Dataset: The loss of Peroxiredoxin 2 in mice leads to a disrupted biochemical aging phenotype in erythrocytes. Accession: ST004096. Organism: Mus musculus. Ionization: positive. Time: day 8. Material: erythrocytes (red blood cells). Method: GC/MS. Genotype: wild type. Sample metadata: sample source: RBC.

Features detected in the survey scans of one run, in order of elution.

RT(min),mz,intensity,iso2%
3.87,125.2,7.9e4,-
3.88,131.1,1.6e5,-
3.88,198.2,9.7e4,-
3.88,249.1,8.0e4,-
3.88,78.0,2.3e5,-
3.88,85.1,2.1e5,-
3.88,70.0,2.0e5,-
3.88,71.2,1.9e5,-
3.88,169.1,1.3e5,-
3.88,84.3,1.1e5,-
3.88,51.3,6.5e4,-
3.89,55.1,1.4e5,-
3.89,282.2,9.0e4,-
3.89,119.8,1.3e5,-
3.90,133.1,1.2e5,29
3.90,99.7,1.1e5,-
3.90,119.1,8.8e4,-
3.91,283.2,8.0e4,-
3.91,265.1,6.7e4,-
3.91,120.1,2.6e5,-
3.91,121.1,6.0e4,-
3.92,189.2,1.1e5,-
3.92,50.5,7.0e4,-
3.93,205.9,7.2e4,-
3.93,205.2,8.4e4,-
3.94,146.3,1.3e5,-
3.94,209.1,1.1e5,-
3.96,129.1,2.6e5,-
3.96,157.1,2.0e5,-
3.96,170.2,7.2e4,-
3.96,158.2,7.2e4,-
3.96,130.4,1.1e5,-
3.96,115.3,8.5e4,-
3.96,149.0,8.2e4,-
3.96,194.0,7.6e4,-
3.96,84.2,7.1e4,-
3.98,190.2,5.9e4,-
4.00,208.1,2.1e5,-
4.00,71.7,1.3e5,-
4.01,146.2,1.3e5,-
4.02,117.0,6.3e4,-
4.03,116.1,8.5e4,-
4.05,249.2,6.5e4,-
4.06,248.0,1.9e5,-
4.06,248.2,1.0e5,-
4.06,85.8,9.5e4,-
4.06,84.0,6.5e4,-
4.06,247.2,6.3e4,-
4.07,96.1,6.4e4,-
4.08,76.1,2.8e5,-
4.08,176.1,2.4e5,-
4.08,265.2,2.3e5,-
4.08,261.1,1.7e5,-
4.08,116.2,1.4e5,-
4.08,70.0,1.4e5,-
4.08,178.1,1.4e5,-
4.08,136.2,1.0e5,-
4.08,137.1,1.0e5,-
4.08,225.2,8.2e4,-
4.08,130.0,8.0e4,-
4.08,104.1,7.3e4,-
4.08,250.0,6.5e4,-
4.08,121.0,6.4e4,-
4.08,132.1,2.7e5,-
4.08,224.2,2.6e5,-
4.08,135.1,2.6e5,-
4.08,71.1,2.5e5,-
4.08,58.1,2.4e5,-
4.08,316.2,2.3e5,-
4.08,145.2,2.1e5,-
4.08,114.9,2.1e5,-
4.08,144.1,2.0e5,-
4.08,99.2,1.4e5,-
4.08,86.1,1.3e5,-
4.08,160.1,1.3e5,-
4.08,119.1,1.1e5,-
4.08,134.2,1.1e5,-
4.08,70.6,9.9e4,-
4.08,57.0,9.1e4,-
4.08,66.1,9.1e4,-
4.08,171.9,9.0e4,-
4.08,61.1,8.9e4,-
4.08,143.2,8.6e4,-
4.08,107.0,8.4e4,-
4.08,194.3,8.4e4,-
4.08,260.3,8.1e4,-
4.08,196.1,7.6e4,-
4.08,87.1,7.3e4,-
4.08,60.1,7.1e4,-
4.08,105.0,6.8e4,-
4.08,118.1,6.7e4,-
4.08,81.2,6.0e4,-
4.09,189.2,1.8e5,-
4.09,103.1,1.2e5,-
4.09,190.3,9.7e4,-
4.09,98.1,7.1e4,-
4.09,177.1,6.5e4,-
4.09,191.1,1.3e5,-
4.10,206.6,1.8e5,-
4.11,125.1,1.2e5,-
4.11,55.1,7.5e4,-
4.12,56.2,1.3e5,-
4.12,110.2,8.3e4,-
4.12,102.1,6.1e4,-
4.12,96.2,1.0e5,-
4.12,193.1,9.5e4,-
4.12,283.2,6.0e4,-
4.14,170.3,7.2e4,-
4.14,187.6,6.6e4,-
4.14,115.2,8.0e4,-
4.15,295.1,1.3e5,-
4.15,206.2,1.1e5,-
4.16,205.3,7.3e4,-
4.16,190.2,7.6e4,-
4.16,96.3,7.4e4,-
4.17,96.0,7.4e4,-
4.17,131.0,8.0e4,-
4.18,281.1,1.8e5,-
4.19,225.2,1.1e5,-
4.20,318.2,1.5e5,-
4.20,225.1,1.1e5,-
4.20,66.3,7.1e4,-
4.20,78.2,9.4e4,-
4.20,187.6,6.8e4,-
4.20,206.1,8.3e4,-
4.22,65.8,5.9e4,-
4.22,115.1,1.8e5,-
4.22,131.2,1.4e5,-
4.22,100.1,1.3e5,-
4.22,85.4,1.3e5,-
4.22,58.1,1.3e5,-
4.22,59.1,1.1e5,-
4.22,116.1,8.9e4,-
4.22,130.0,6.3e4,-
4.22,146.0,9.7e4,-
4.22,66.2,7.6e4,-
4.23,229.1,7.1e4,-
4.23,170.1,7.9e4,-
4.23,96.0,6.5e4,-
4.24,187.5,8.5e4,-
4.24,280.9,1.6e5,-
4.25,117.2,1.1e5,-
4.27,206.1,1.0e5,-
4.27,120.1,9.5e4,-
4.29,267.2,7.6e4,-
4.30,170.1,8.5e4,26
4.30,96.1,7.2e4,-
4.30,57.2,2.0e5,-
4.31,84.1,8.5e4,-
4.32,208.1,2.2e5,-
4.32,206.2,1.3e5,-
4.32,209.2,1.0e5,-
4.32,283.1,7.1e4,-
4.34,173.0,2.1e5,-
4.34,86.1,1.3e5,-
4.34,172.7,9.6e4,-
4.34,280.8,8.2e4,-
4.35,129.3,1.7e5,-
4.35,95.1,6.1e4,-
4.35,93.1,6.4e4,-
4.36,100.4,1.4e5,-
4.36,135.1,1.3e5,-
4.36,151.1,1.2e5,-
4.36,89.0,2.4e5,-
4.36,143.3,2.0e5,-
4.36,51.2,1.3e5,-
4.36,217.0,1.3e5,-
4.36,54.1,1.2e5,-
4.36,113.9,1.2e5,-
4.36,99.1,8.0e4,-
4.36,85.2,7.5e4,-
4.36,186.5,7.1e4,-
4.36,104.0,6.5e4,-
4.37,56.1,2.7e5,-
4.37,70.0,2.1e5,-
4.37,113.1,1.4e5,-
4.37,105.1,1.2e5,-
4.37,53.1,1.1e5,-
4.37,187.1,8.2e4,-
4.37,94.0,8.2e4,-
4.37,65.2,2.1e5,-
4.37,177.2,6.5e4,-
4.39,170.1,8.5e4,-
4.40,96.2,1.2e5,-
4.41,100.3,7.1e4,-
4.42,206.6,1.3e5,-
4.43,222.2,1.4e5,-
4.43,220.3,6.5e4,-
4.44,205.1,7.2e4,-
4.46,190.4,6.8e4,-
4.46,100.1,1.1e5,-
4.47,272.3,1.6e5,-
4.47,206.4,1.4e5,-
4.47,149.2,1.2e5,-
4.47,56.1,1.2e5,-
4.47,242.2,1.0e5,-
4.47,107.2,7.3e4,-
4.47,224.7,7.1e4,-
4.47,194.2,6.8e4,-
4.47,191.5,1.5e5,-
4.47,58.1,1.3e5,-
4.47,131.0,1.2e5,-
4.47,66.1,7.1e4,-
4.47,177.2,6.0e4,-
4.47,78.0,7.3e4,-
4.49,146.4,1.0e5,-
4.50,96.0,1.1e5,-
4.50,55.9,7.2e4,-
4.50,132.1,7.0e4,-
4.50,102.1,1.2e5,-
4.50,118.0,1.0e5,-
4.50,190.8,9.0e4,-
4.50,189.1,7.3e4,-
4.51,69.0,1.9e5,-
4.51,160.3,1.8e5,-
4.51,101.7,8.4e4,-
4.51,159.5,8.0e4,-
4.51,209.2,6.7e4,-
4.51,206.0,7.5e4,-
4.51,116.1,6.9e4,-
4.52,56.3,9.3e4,-
4.52,282.1,6.7e4,-
4.52,68.5,6.9e4,-
4.52,133.0,8.6e4,-
4.53,100.1,6.0e4,-
4.53,57.2,6.3e4,-
4.54,281.1,1.6e5,-
4.54,282.2,6.9e4,-
4.54,146.6,2.0e5,-
4.57,187.5,6.3e4,-
4.58,119.1,6.1e4,-
4.58,280.9,7.2e4,-
4.59,65.9,1.0e5,-
4.59,191.7,1.4e5,-
4.59,100.0,1.1e5,-
4.60,55.0,6.8e4,-
4.60,84.2,7.5e4,-
4.61,170.1,6.4e4,-
4.61,190.7,9.0e4,-
4.61,131.0,7.0e4,-
4.61,70.1,6.6e4,-
4.61,146.2,1.4e5,-
4.61,193.0,1.1e5,-
4.61,66.2,9.6e4,-
4.61,58.1,9.6e4,-
4.61,217.3,7.1e4,-
4.63,120.0,7.9e4,-
4.63,187.9,1.7e5,-
4.64,72.1,2.1e5,-
4.64,190.1,9.1e4,-
4.64,189.1,6.9e4,-
4.65,163.0,1.1e5,-
4.65,68.8,1.1e5,-
4.65,71.2,7.2e4,-
4.65,117.2,6.5e4,-
4.65,119.8,8.3e4,-
4.66,170.1,6.9e4,-
4.69,206.4,1.3e5,-
4.69,187.3,7.8e4,-
4.69,87.0,6.0e4,-
4.69,60.2,7.0e4,-
4.70,71.8,2.3e5,-
4.70,61.1,9.7e4,-
4.70,101.8,7.3e4,-
4.70,101.1,2.3e5,-
4.71,282.2,6.4e4,-
4.72,132.1,1.0e5,-
4.73,269.4,9.3e4,-
4.73,254.3,9.2e4,-
4.73,169.2,2.7e5,-
4.73,99.1,2.6e5,-
4.73,270.2,2.0e5,-
4.73,149.1,1.7e5,-
4.73,97.0,1.4e5,-
4.73,104.1,1.4e5,-
4.73,96.1,1.3e5,-
4.73,61.0,1.2e5,-
4.73,68.3,1.1e5,-
4.73,53.2,1.0e5,-
4.73,80.4,9.3e4,-
4.73,271.3,7.9e4,-
4.73,111.2,7.5e4,-
4.73,64.1,7.0e4,-
4.73,95.0,7.0e4,-
4.73,133.9,6.9e4,-
4.73,105.1,6.1e4,-
4.73,241.0,6.0e4,-
4.74,100.1,2.8e5,-
4.74,196.4,2.1e5,-
4.74,50.4,1.8e5,-
4.74,119.2,1.8e5,-
4.74,81.0,1.3e5,-
4.74,107.1,1.2e5,-
4.74,126.1,1.2e5,-
4.74,82.3,1.1e5,-
4.74,60.1,1.0e5,-
4.74,51.2,9.5e4,-
4.74,195.3,9.0e4,-
4.74,135.1,8.5e4,-
4.74,62.0,8.3e4,-
4.74,98.0,6.9e4,-
4.74,90.0,6.3e4,-
4.74,194.2,6.3e4,-
4.74,125.3,6.1e4,-
4.74,89.0,6.3e4,-
4.74,192.0,1.7e5,-
4.75,114.8,2.7e5,-
4.75,146.2,1.6e5,-
4.75,132.9,1.6e5,-
4.75,205.7,6.0e4,-
4.75,150.2,5.9e4,-
4.75,103.1,2.3e5,-
4.75,191.1,2.0e5,-
4.75,218.2,1.6e5,-
4.75,133.1,1.6e5,-
4.75,99.6,1.1e5,-
4.75,101.1,1.1e5,-
4.76,114.0,2.0e5,-
4.76,66.0,1.9e5,-
4.76,145.4,1.6e5,-
4.76,281.1,1.4e5,-
4.76,187.7,9.6e4,-
4.78,96.2,2.3e5,-
4.78,68.0,2.2e5,-
4.78,99.3,9.3e4,-
4.78,102.1,8.2e4,-
4.78,169.2,1.2e5,-
4.79,142.0,6.6e4,-
4.79,145.6,6.8e4,-
4.79,65.9,6.7e4,-
4.80,280.8,6.4e4,-
4.81,96.2,7.1e4,-
4.81,341.2,5.9e4,-
4.83,133.1,9.3e4,-
4.84,86.3,7.9e4,-
4.85,193.2,1.2e5,-
4.85,79.0,6.6e4,-
4.85,119.2,6.4e4,-
4.86,54.2,2.0e5,-
4.86,61.0,1.4e5,-
4.86,91.1,1.2e5,-
4.86,80.4,1.2e5,-
4.86,60.1,9.7e4,-
4.86,58.2,8.5e4,-
4.86,88.7,6.7e4,-
4.86,57.1,2.1e5,-
4.86,70.1,2.1e5,-
4.86,66.2,1.5e5,-
4.86,89.1,1.5e5,-
4.86,56.1,1.3e5,-
4.86,191.3,1.1e5,-
4.86,68.3,9.6e4,-
4.86,153.9,8.8e4,-
4.86,53.3,6.1e4,-
4.88,206.2,8.1e4,-
4.88,120.0,7.7e4,-
4.88,266.7,7.5e4,-
4.89,203.4,1.3e5,-
4.89,87.1,8.0e4,-
4.89,115.0,6.0e4,-
4.89,56.1,2.7e5,-
4.89,187.6,1.8e5,-
4.89,203.0,1.7e5,-
4.89,101.1,1.6e5,-
4.89,71.1,1.6e5,-
4.89,141.3,1.2e5,-
4.89,116.1,1.2e5,-
4.89,100.1,8.7e4,-
4.89,188.2,2.6e5,17
4.89,267.1,1.2e5,-
4.90,96.2,6.1e4,-
4.91,86.0,9.1e4,-
4.91,355.2,6.9e4,-
4.92,71.9,2.6e5,-
4.92,204.3,1.1e5,-
4.92,133.0,1.1e5,-
4.92,58.1,1.1e5,-
4.92,177.1,6.6e4,-
4.92,66.1,2.1e5,-
4.92,176.1,1.7e5,-
4.92,204.1,1.4e5,-
4.92,80.5,1.2e5,-
4.92,193.2,9.7e4,-
4.92,205.2,7.5e4,-
4.92,132.3,6.8e4,-
4.92,119.0,6.6e4,-
4.93,146.1,1.4e5,-
4.93,130.9,1.2e5,-
4.93,282.1,7.5e4,-
4.93,225.2,6.3e4,-
4.93,66.8,6.2e4,-
4.93,117.0,6.3e4,-
4.94,206.3,7.8e4,-
4.96,120.0,9.3e4,-
4.96,131.3,7.2e4,-
4.97,55.2,6.4e4,-
4.98,130.8,1.0e5,-
4.99,96.1,7.9e4,-
4.99,280.8,7.4e4,-
4.99,145.5,6.5e4,-
